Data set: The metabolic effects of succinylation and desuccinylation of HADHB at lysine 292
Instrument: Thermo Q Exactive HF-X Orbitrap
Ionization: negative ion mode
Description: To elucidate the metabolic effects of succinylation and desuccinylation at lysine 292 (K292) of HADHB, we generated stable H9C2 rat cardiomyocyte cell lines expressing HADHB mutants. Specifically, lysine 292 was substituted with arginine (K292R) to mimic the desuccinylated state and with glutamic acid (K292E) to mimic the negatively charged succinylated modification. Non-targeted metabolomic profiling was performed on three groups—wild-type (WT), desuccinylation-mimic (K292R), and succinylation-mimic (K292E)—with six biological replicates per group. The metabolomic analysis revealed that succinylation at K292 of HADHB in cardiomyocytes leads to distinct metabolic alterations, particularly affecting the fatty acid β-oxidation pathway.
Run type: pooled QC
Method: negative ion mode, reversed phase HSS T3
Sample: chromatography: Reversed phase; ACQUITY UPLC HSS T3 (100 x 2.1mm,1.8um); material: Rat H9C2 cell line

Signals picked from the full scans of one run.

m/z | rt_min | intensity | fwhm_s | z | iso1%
301.164 | 5.55 | 9.3e5 | 8 | - | -
219.105 | 5.55 | 6.8e5 | 20 | - | -
764.610 | 5.55 | 4.6e5 | 14 | - | -
141.091 | 5.56 | 6.2e6 | 5 | - | -
325.166 | 5.56 | 2.1e6 | 3 | - | -
207.065 | 5.56 | 1.5e6 | 5 | - | -
191.107 | 5.56 | 1.5e6 | 7 | - | -
336.127 | 5.56 | 9.0e5 | 4 | - | -
571.287 | 5.56 | 5.8e5 | 14 | - | -
267.123 | 5.56 | 5.6e5 | 5 | - | -
724.529 | 5.56 | 5.0e5 | 11 | - | -
359.089 | 5.56 | 4.8e5 | 4 | - | -
327.218 | 5.57 | 3.8e6 | 7 | 1 | 21
308.199 | 5.57 | 1.3e6 | 4 | - | -
564.258 | 5.57 | 7.4e5 | 18 | - | -
799.536 | 5.57 | 4.9e5 | 28 | - | -
115.058 | 5.57 | 4.7e5 | 45 | - | -
93.034 | 5.57 | 4.6e5 | 32 | - | -
216.853 | 5.57 | 4.3e5 | 8 | - | -
206.117 | 5.59 | 9.3e5 | 4 | - | -
789.606 | 5.59 | 7.8e5 | 8 | - | -
716.267 | 5.59 | 6.9e5 | 9 | - | -
323.148 | 5.59 | 5.8e5 | 10 | - | -
271.191 | 5.59 | 5.7e5 | 26 | - | -
195.065 | 5.59 | 4.6e5 | 5 | - | -
315.057 | 5.60 | 2.7e6 | 3 | 1 | 21
298.047 | 5.60 | 2.5e6 | 4 | - | -
351.034 | 5.60 | 2.1e6 | 4 | - | -
179.070 | 5.60 | 1.8e6 | 5 | - | -
299.044 | 5.60 | 1.4e6 | 5 | - | -
353.030 | 5.60 | 7.4e5 | 4 | - | -
375.184 | 5.60 | 5.0e5 | 16 | - | -
227.129 | 5.61 | 2.7e6 | 5 | - | -
437.265 | 5.61 | 5.9e5 | 20 | - | -
215.164 | 5.62 | 3.9e6 | 4 | - | -
197.060 | 5.62 | 1.6e6 | 4 | - | -
305.082 | 5.62 | 1.6e6 | 4 | - | -
352.075 | 5.62 | 8.5e5 | 19 | - | -
846.612 | 5.62 | 8.3e5 | 7 | - | -
209.108 | 5.62 | 5.8e5 | 4 | - | -
303.084 | 5.62 | 5.8e5 | 17 | - | -
765.541 | 5.62 | 5.7e5 | 10 | - | -
330.134 | 5.62 | 4.3e5 | 6 | - | -
193.123 | 5.64 | 7.0e5 | 7 | - | -
427.029 | 5.64 | 6.4e5 | 18 | - | -
293.139 | 5.64 | 5.8e5 | 8 | - | -
331.141 | 5.64 | 5.5e5 | 17 | - | -
125.096 | 5.65 | 2.0e6 | 4 | - | -
221.118 | 5.65 | 1.7e6 | 4 | - | -
231.103 | 5.65 | 1.5e6 | 6 | - | -
297.133 | 5.65 | 9.3e5 | 5 | - | -
300.026 | 5.65 | 6.5e5 | 10 | - | -
520.216 | 5.65 | 5.8e5 | 9 | - | -
237.149 | 5.66 | 4.8e6 | 4 | 1 | 15
314.161 | 5.66 | 2.4e6 | 4 | - | -
287.223 | 5.66 | 2.0e6 | 11 | 1 | 20
373.044 | 5.66 | 2.0e6 | 11 | 1 | 33
236.141 | 5.66 | 7.9e5 | 3 | - | -
311.134 | 5.66 | 5.7e5 | 4 | - | -
299.186 | 5.66 | 5.7e5 | 25 | - | -
235.097 | 5.66 | 5.3e5 | 17 | - | -
275.223 | 5.66 | 4.7e5 | 7 | - | -
251.113 | 5.67 | 2.1e6 | 4 | - | -
471.259 | 5.67 | 7.4e5 | 4 | - | -
185.154 | 5.69 | 2.2e6 | 7 | - | -
498.290 | 5.69 | 1.5e6 | 15 | - | -
191.071 | 5.69 | 8.2e5 | 6 | - | -
654.764 | 5.69 | 7.6e5 | 6 | - | -
194.045 | 5.69 | 6.8e5 | 8 | - | -
186.121 | 5.69 | 6.1e5 | 6 | - | -
485.682 | 5.69 | 4.7e5 | 23 | - | -
187.133 | 5.70 | 4.7e6 | 5 | 1 | 12
232.134 | 5.70 | 1.6e6 | 4 | - | -
167.107 | 5.70 | 1.3e6 | 5 | - | -
351.034 | 5.71 | 6.2e6 | 4 | 1 | 28
224.028 | 5.71 | 4.9e6 | 5 | - | -
301.120 | 5.71 | 2.0e6 | 13 | - | -
766.531 | 5.71 | 8.5e5 | 15 | - | -
375.023 | 5.71 | 7.0e5 | 6 | - | -
241.037 | 5.71 | 5.6e5 | 6 | - | -
211.035 | 5.72 | 5.6e6 | 5 | - | -
225.024 | 5.72 | 2.9e6 | 4 | - | -
401.301 | 5.72 | 2.8e6 | 4 | - | -
311.185 | 5.72 | 1.7e6 | 6 | - | -
281.139 | 5.72 | 1.2e6 | 8 | - | -
283.154 | 5.72 | 9.9e5 | 8 | - | -
445.187 | 5.72 | 9.3e5 | 7 | - | -
116.937 | 5.72 | 7.6e5 | 34 | - | -
167.053 | 5.72 | 6.4e5 | 13 | - | -
738.536 | 5.72 | 6.3e5 | 15 | - | -
348.275 | 5.72 | 6.0e5 | 9 | - | -
378.052 | 5.72 | 5.4e5 | 3 | - | -
225.043 | 5.72 | 4.8e5 | 3 | - | -
283.249 | 5.72 | 4.6e5 | 10 | - | -
309.135 | 5.74 | 6.1e6 | 4 | 1 | 16
177.091 | 5.74 | 4.0e6 | 5 | - | -
87.044 | 5.74 | 3.2e6 | 5 | - | -
180.102 | 5.74 | 1.8e6 | 4 | - | -
304.212 | 5.74 | 1.5e6 | 13 | - | -
235.134 | 5.74 | 1.3e6 | 17 | - | -
161.060 | 5.74 | 1.1e6 | 8 | - | -
146.036 | 5.74 | 9.1e5 | 4 | - | -
227.030 | 5.74 | 7.9e5 | 4 | - | -
508.341 | 5.74 | 4.9e5 | 15 | - | -
133.013 | 5.74 | 4.9e5 | 10 | - | -
207.139 | 5.75 | 1.8e6 | 5 | - | -
356.263 | 5.75 | 9.3e5 | 27 | - | -
285.170 | 5.75 | 7.4e5 | 11 | - | -
158.126 | 5.75 | 4.7e5 | 11 | - | -
315.179 | 5.76 | 3.9e6 | 6 | 1 | 22
153.091 | 5.76 | 3.7e6 | 5 | 1 | 12
269.120 | 5.76 | 1.9e6 | 5 | - | -
280.168 | 5.76 | 6.7e5 | 14 | - | -
724.518 | 5.76 | 5.5e5 | 6 | - | -
266.148 | 5.76 | 5.1e5 | 5 | - | -
201.957 | 5.77 | 1.4e6 | 41 | - | -
286.201 | 5.77 | 1.3e6 | 7 | - | -
259.137 | 5.77 | 1.1e6 | 4 | - | -
183.138 | 5.77 | 8.2e5 | 7 | - | -
724.529 | 5.77 | 6.6e5 | 10 | - | -
634.285 | 5.77 | 6.4e5 | 13 | - | -
767.535 | 5.77 | 5.3e5 | 7 | - | -
175.076 | 5.77 | 4.9e5 | 5 | - | -
300.026 | 5.77 | 4.6e5 | 5 | - | -
153.127 | 5.79 | 5.5e6 | 3 | - | -
227.129 | 5.79 | 3.3e6 | 12 | 1 | 15
329.232 | 5.79 | 2.0e6 | 15 | 1 | 24
179.107 | 5.79 | 1.7e6 | 5 | - | -
209.108 | 5.79 | 8.7e5 | 6 | - | -
778.563 | 5.79 | 8.5e5 | 16 | 1 | 38
281.086 | 5.79 | 8.4e5 | 7 | - | -
700.531 | 5.79 | 6.3e5 | 15 | - | -
689.555 | 5.79 | 5.7e5 | 10 | - | -
88.011 | 5.79 | 5.7e5 | 64 | - | -
233.118 | 5.79 | 4.5e5 | 8 | - | -
207.087 | 5.79 | 4.3e5 | 5 | - | -
189.112 | 5.80 | 1.8e6 | 3 | - | -
765.552 | 5.80 | 7.5e5 | 12 | - | -
772.524 | 5.80 | 7.2e5 | 14 | - | -
159.938 | 5.80 | 6.3e5 | 20 | - | -
377.200 | 5.80 | 6.2e5 | 16 | - | -
688.545 | 5.80 | 5.3e5 | 15 | - | -
297.171 | 5.80 | 4.6e5 | 7 | - | -
160.841 | 5.80 | 4.6e5 | 4 | - | -
163.039 | 5.81 | 1.4e6 | 5 | - | -
739.539 | 5.81 | 1.1e6 | 5 | - | -
766.530 | 5.81 | 1.0e6 | 9 | - | -
201.149 | 5.81 | 9.8e5 | 5 | - | -
868.610 | 5.81 | 7.9e5 | 24 | - | -
773.527 | 5.81 | 7.8e5 | 14 | - | -
738.536 | 5.81 | 6.9e5 | 3 | - | -
195.065 | 5.81 | 6.7e5 | 4 | - | -
794.548 | 5.81 | 6.6e5 | 16 | - | -
847.630 | 5.81 | 5.3e5 | 7 | - | -
130.081 | 5.81 | 4.3e5 | 17 | - | -
258.152 | 5.82 | 2.8e6 | 9 | - | -
225.148 | 5.82 | 1.3e6 | 11 | - | -
789.617 | 5.82 | 1.0e6 | 10 | - | -
478.294 | 5.82 | 9.4e5 | 9 | - | -
496.269 | 5.82 | 8.6e5 | 18 | - | -
842.594 | 5.82 | 8.3e5 | 17 | 1 | 80
516.271 | 5.82 | 8.1e5 | 8 | - | -
461.682 | 5.82 | 7.3e5 | 12 | - | -
546.281 | 5.82 | 7.1e5 | 15 | - | -
571.287 | 5.82 | 6.7e5 | 6 | - | -
376.177 | 5.82 | 6.4e5 | 3 | - | -
310.282 | 5.82 | 6.4e5 | 27 | - | -
452.277 | 5.82 | 6.3e5 | 8 | - | -
788.535 | 5.82 | 6.2e5 | 8 | - | -
286.238 | 5.82 | 6.0e5 | 3 | - | -
859.530 | 5.82 | 5.7e5 | 15 | - | -
132.899 | 5.82 | 5.1e5 | 11 | - | -
858.517 | 5.82 | 4.8e5 | 14 | - | -
833.517 | 5.82 | 4.6e5 | 15 | - | -
768.528 | 5.82 | 4.4e5 | 6 | - | -
239.128 | 5.84 | 3.1e6 | 9 | - | -
195.138 | 5.84 | 1.8e6 | 5 | - | -
165.091 | 5.84 | 9.8e5 | 5 | - | -
481.312 | 5.84 | 5.4e5 | 15 | - | -
197.154 | 5.85 | 3.6e6 | 5 | - | -
866.594 | 5.85 | 5.3e5 | 9 | - | -
274.202 | 5.86 | 4.9e6 | 3 | - | -
207.102 | 5.86 | 2.9e6 | 4 | - | -
91.020 | 5.88 | 4.4e6 | 2 | - | -
255.160 | 5.88 | 2.0e6 | 5 | - | -
104.034 | 5.88 | 1.1e6 | 104 | - | -
276.159 | 5.89 | 6.2e6 | 4 | - | -
313.078 | 5.89 | 5.4e6 | 4 | - | -
149.008 | 5.89 | 4.6e6 | 4 | - | -
763.592 | 5.89 | 4.3e6 | 20 | - | -
227.022 | 5.89 | 3.7e6 | 3 | - | -
240.031 | 5.89 | 3.2e6 | 5 | - | -
238.094 | 5.89 | 2.2e6 | 5 | - | -
283.050 | 5.89 | 2.1e6 | 3 | - | -
242.040 | 5.89 | 2.0e6 | 5 | - | -
845.607 | 5.89 | 1.6e6 | 5 | - | -
790.558 | 5.90 | 5.7e6 | 17 | - | -
243.053 | 5.90 | 5.2e6 | 3 | - | -
276.036 | 5.90 | 5.2e6 | 5 | - | -
237.058 | 5.90 | 4.4e6 | 5 | - | -
165.040 | 5.90 | 4.3e6 | 5 | - | -
217.086 | 5.90 | 3.6e6 | 5 | - | -
263.130 | 5.90 | 3.5e6 | 8 | - | -
177.037 | 5.90 | 3.1e6 | 4 | - | -
723.514 | 5.90 | 2.2e6 | 6 | - | -
225.006 | 5.90 | 2.1e6 | 5 | - | -
321.061 | 5.90 | 2.1e6 | 5 | - | -
582.374 | 5.90 | 1.6e6 | 20 | - | -
248.080 | 5.90 | 1.5e6 | 6 | - | -
196.894 | 5.90 | 1.3e6 | 20 | - | -
94.980 | 5.90 | 1.2e6 | 6 | - | -
179.034 | 5.90 | 1.1e6 | 7 | - | -
737.536 | 5.91 | 2.5e6 | 15 | - | -
465.316 | 5.91 | 1.4e6 | 11 | - | -
744.552 | 5.91 | 1.4e6 | 7 | - | -
600.325 | 5.91 | 9.1e5 | 15 | - | -
816.575 | 5.92 | 3.1e6 | 17 | 1 | 53
90.027 | 5.92 | 1.8e6 | 71 | - | -
283.111 | 5.92 | 1.4e6 | 9 | - | -
219.102 | 5.94 | 3.8e6 | 3 | - | -
227.164 | 5.94 | 2.2e6 | 5 | - | -
287.223 | 5.94 | 1.9e6 | 4 | - | -
373.044 | 5.95 | 2.9e6 | 5 | - | -
844.606 | 5.95 | 2.9e6 | 16 | - | -
764.536 | 5.95 | 2.2e6 | 16 | - | -
473.281 | 5.95 | 9.3e5 | 8 | - | -
311.186 | 5.96 | 3.5e6 | 5 | - | -
229.087 | 5.96 | 2.1e6 | 5 | - | -
860.602 | 5.98 | 6.1e6 | 3 | - | -
474.300 | 5.98 | 6.1e6 | 3 | - | -
859.600 | 5.98 | 5.9e6 | 4 | - | -
91.516 | 5.98 | 5.5e6 | 3 | - | -
102.829 | 5.98 | 5.2e6 | 6 | - | -
91.736 | 5.98 | 4.0e6 | 3 | - | -
205.901 | 5.98 | 3.8e6 | 3 | - | -
847.604 | 5.98 | 3.7e6 | 5 | 1 | 29
206.153 | 5.98 | 3.0e6 | 3 | - | -
103.076 | 5.98 | 2.9e6 | 5 | - | -
469.262 | 5.98 | 2.4e6 | 7 | - | -
530.243 | 5.98 | 2.2e6 | 4 | - | -
91.739 | 5.98 | 1.8e6 | 3 | - | -
206.164 | 5.98 | 1.8e6 | 3 | - | -
103.080 | 5.98 | 1.8e6 | 7 | - | -
111.820 | 5.98 | 1.4e6 | 4 | - | -
183.004 | 5.98 | 1.1e6 | 5 | - | -
511.229 | 5.99 | 4.5e6 | 4 | 1 | 38
407.279 | 5.99 | 4.3e6 | 6 | - | -
118.926 | 5.99 | 4.1e6 | 49 | - | -
529.241 | 5.99 | 3.7e6 | 4 | - | -
91.628 | 5.99 | 3.4e6 | 3 | - | -
99.925 | 5.99 | 2.8e6 | 12 | - | -
205.913 | 5.99 | 2.0e6 | 4 | - | -
502.342 | 5.99 | 1.2e6 | 7 | - | -
180.066 | 5.99 | 1.0e6 | 4 | - | -
531.260 | 6.00 | 1.7e6 | 7 | - | -
187.133 | 6.01 | 2.6e6 | 8 | - | -
229.180 | 6.01 | 2.5e6 | 6 | - | -
350.109 | 6.01 | 1.5e6 | 32 | - | -
215.128 | 6.01 | 1.4e6 | 7 | - | -
470.266 | 6.01 | 1.3e6 | 8 | - | -
94.980 | 6.01 | 1.0e6 | 8 | - | -
377.012 | 6.03 | 4.6e6 | 13 | 1 | 22
249.113 | 6.03 | 3.8e6 | 5 | - | -
223.133 | 6.03 | 3.4e6 | 7 | - | -
308.099 | 6.03 | 2.5e6 | 14 | - | -
192.103 | 6.03 | 2.0e6 | 4 | - | -
142.019 | 6.03 | 1.8e6 | 19 | - | -
532.267 | 6.03 | 1.3e6 | 10 | - | -
133.065 | 6.04 | 4.2e6 | 4 | - | -
155.865 | 6.04 | 3.1e6 | 14 | - | -
201.149 | 6.04 | 2.4e6 | 5 | - | -
169.086 | 6.04 | 1.8e6 | 11 | - | -
105.018 | 6.04 | 1.7e6 | 26 | - | -
185.118 | 6.04 | 1.7e6 | 4 | - | -
193.086 | 6.04 | 1.5e6 | 10 | - | -
119.028 | 6.04 | 1.5e6 | 13 | - | -
166.050 | 6.04 | 1.5e6 | 4 | - | -
91.021 | 6.04 | 1.3e6 | 4 | - | -
102.019 | 6.04 | 1.1e6 | 9 | - | -
217.002 | 6.04 | 9.2e5 | 13 | - | -
309.170 | 6.05 | 3.4e6 | 3 | - | -
155.026 | 6.05 | 3.2e6 | 3 | - | -
265.165 | 6.05 | 2.8e6 | 3 | - | -
255.160 | 6.05 | 1.9e6 | 7 | - | -
99.008 | 6.05 | 1.4e6 | 11 | - | -
239.164 | 6.06 | 2.3e6 | 8 | - | -
481.165 | 6.06 | 1.6e6 | 5 | - | -
465.314 | 6.06 | 1.5e6 | 10 | - | -
265.144 | 6.08 | 3.5e6 | 5 | - | -
242.176 | 6.08 | 1.1e6 | 15 | - | -
244.035 | 6.08 | 1.1e6 | 7 | - | -
277.033 | 6.08 | 9.7e5 | 11 | - | -
179.034 | 6.08 | 9.1e5 | 18 | - | -
153.868 | 6.09 | 3.2e6 | 25 | - | -
239.076 | 6.09 | 2.8e6 | 35 | - | -
287.223 | 6.09 | 1.9e6 | 8 | - | -
229.214 | 6.09 | 1.1e6 | 33 | - | -
151.061 | 6.09 | 1.1e6 | 37 | - | -
329.232 | 6.09 | 1.0e6 | 10 | - | -
546.281 | 6.09 | 1.0e6 | 16 | - | -
269.120 | 6.10 | 2.9e6 | 5 | - | -
194.118 | 6.10 | 2.2e6 | 5 | - | -
234.976 | 6.10 | 1.4e6 | 11 | - | -
203.129 | 6.10 | 1.4e6 | 5 | - | -
211.035 | 6.10 | 1.2e6 | 6 | - | -
128.040 | 6.10 | 7.6e5 | 18 | - | -
122.024 | 6.10 | 6.5e5 | 14 | - | -
95.024 | 6.10 | 6.3e5 | 12 | - | -
117.018 | 6.11 | 4.2e6 | 7 | - | -
505.206 | 6.11 | 1.5e6 | 5 | - | -
130.050 | 6.11 | 1.0e6 | 36 | - | -
269.249 | 6.11 | 1.0e6 | 33 | - | -
155.070 | 6.11 | 9.5e5 | 11 | - | -
151.025 | 6.11 | 7.4e5 | 17 | - | -
152.034 | 6.11 | 7.2e5 | 16 | - | -
286.210 | 6.11 | 7.0e5 | 15 | - | -
474.688 | 6.13 | 1.1e6 | 20 | - | -
540.273 | 6.13 | 9.0e5 | 5 | - | -
179.107 | 6.13 | 7.5e5 | 6 | - | -
447.132 | 6.13 | 7.1e5 | 5 | - | -
228.168 | 6.13 | 5.6e5 | 5 | - | -
283.110 | 6.14 | 2.0e6 | 7 | - | -
180.066 | 6.14 | 1.4e6 | 7 | - | -
542.287 | 6.14 | 8.0e5 | 10 | - | -
201.957 | 6.14 | 6.8e5 | 13 | - | -
115.003 | 6.14 | 5.6e5 | 8 | - | -
221.153 | 6.15 | 4.8e6 | 4 | - | -
220.147 | 6.15 | 2.9e6 | 4 | - | -
329.152 | 6.15 | 1.4e6 | 4 | - | -
775.599 | 6.15 | 1.0e6 | 14 | - | -
743.538 | 6.15 | 8.6e5 | 3 | - | -
469.363 | 6.15 | 6.7e5 | 3 | - | -
333.120 | 6.15 | 6.7e5 | 15 | - | -
123.008 | 6.15 | 6.1e5 | 9 | - | -
237.059 | 6.15 | 4.3e5 | 6 | - | -
597.305 | 6.16 | 2.0e6 | 37 | - | -
789.618 | 6.16 | 2.0e6 | 4 | - | -
342.246 | 6.16 | 1.3e6 | 16 | - | -
688.545 | 6.16 | 1.1e6 | 19 | - | -
137.035 | 6.16 | 7.7e5 | 17 | - | -
434.130 | 6.16 | 6.5e5 | 6 | - | -
309.206 | 6.16 | 5.9e5 | 16 | - | -
761.498 | 6.16 | 5.9e5 | 10 | - | -
248.582 | 6.16 | 5.7e5 | 10 | - | -
187.061 | 6.16 | 5.6e5 | 4 | - | -
331.143 | 6.18 | 8.6e5 | 11 | - | -
771.522 | 6.18 | 7.7e5 | 6 | - | -
789.534 | 6.18 | 7.1e5 | 9 | - | -
718.536 | 6.18 | 6.6e5 | 10 | - | -
178.972 | 6.18 | 6.4e5 | 8 | - | -
255.217 | 6.18 | 6.0e5 | 5 | - | -
323.149 | 6.19 | 1.5e6 | 4 | - | -
272.168 | 6.19 | 8.3e5 | 11 | - | -
102.055 | 6.19 | 6.2e5 | 8 | - | -
298.166 | 6.20 | 5.3e6 | 4 | 1 | 15
525.306 | 6.20 | 3.3e6 | 39 | - | -
804.573 | 6.20 | 2.0e6 | 10 | - | -
176.144 | 6.20 | 1.7e6 | 4 | - | -
269.175 | 6.20 | 1.5e6 | 7 | - | -
225.051 | 6.20 | 1.2e6 | 8 | - | -
739.539 | 6.20 | 1.0e6 | 18 | - | -
257.080 | 6.20 | 9.8e5 | 4 | - | -
400.229 | 6.20 | 8.8e5 | 5 | - | -
171.065 | 6.20 | 8.4e5 | 30 | - | -
124.039 | 6.20 | 8.4e5 | 13 | - | -
571.287 | 6.20 | 6.8e5 | 12 | - | -
542.240 | 6.20 | 6.1e5 | 5 | - | -
177.039 | 6.20 | 6.1e5 | 8 | - | -
112.998 | 6.20 | 6.0e5 | 8 | - | -
113.060 | 6.20 | 5.8e5 | 9 | - | -
125.096 | 6.20 | 4.4e5 | 7 | - | -
251.164 | 6.21 | 5.3e6 | 13 | 1 | 15
473.220 | 6.21 | 4.0e6 | 5 | 1 | 29
191.107 | 6.21 | 3.2e6 | 8 | - | -
765.548 | 6.21 | 1.7e6 | 4 | - | -
351.182 | 6.21 | 9.4e5 | 16 | - | -
244.985 | 6.21 | 8.6e5 | 16 | - | -
508.341 | 6.21 | 8.1e5 | 15 | - | -
91.021 | 6.21 | 8.1e5 | 6 | - | -
270.207 | 6.21 | 7.3e5 | 9 | - | -
122.032 | 6.21 | 6.7e5 | 11 | - | -
351.217 | 6.21 | 5.6e5 | 5 | - | -
233.104 | 6.23 | 2.7e6 | 5 | - | -
369.204 | 6.23 | 2.2e6 | 20 | - | -
293.124 | 6.23 | 1.7e6 | 5 | - | -
824.573 | 6.23 | 1.1e6 | 9 | - | -
796.547 | 6.23 | 6.9e5 | 9 | - | -
485.683 | 6.23 | 6.4e5 | 7 | - | -
763.592 | 6.24 | 6.0e6 | 32 | - | -
300.026 | 6.24 | 3.5e6 | 5 | - | -
526.293 | 6.24 | 2.2e6 | 24 | - | -
689.555 | 6.24 | 9.6e5 | 19 | - | -
263.130 | 6.24 | 8.9e5 | 16 | - | -
339.218 | 6.24 | 7.5e5 | 5 | - | -
185.154 | 6.24 | 7.3e5 | 16 | - | -
265.181 | 6.24 | 7.1e5 | 9 | - | -
789.546 | 6.24 | 7.1e5 | 6 | - | -
554.347 | 6.24 | 6.8e5 | 14 | - | -
277.090 | 6.24 | 6.6e5 | 5 | - | -
273.129 | 6.24 | 6.2e5 | 6 | - | -
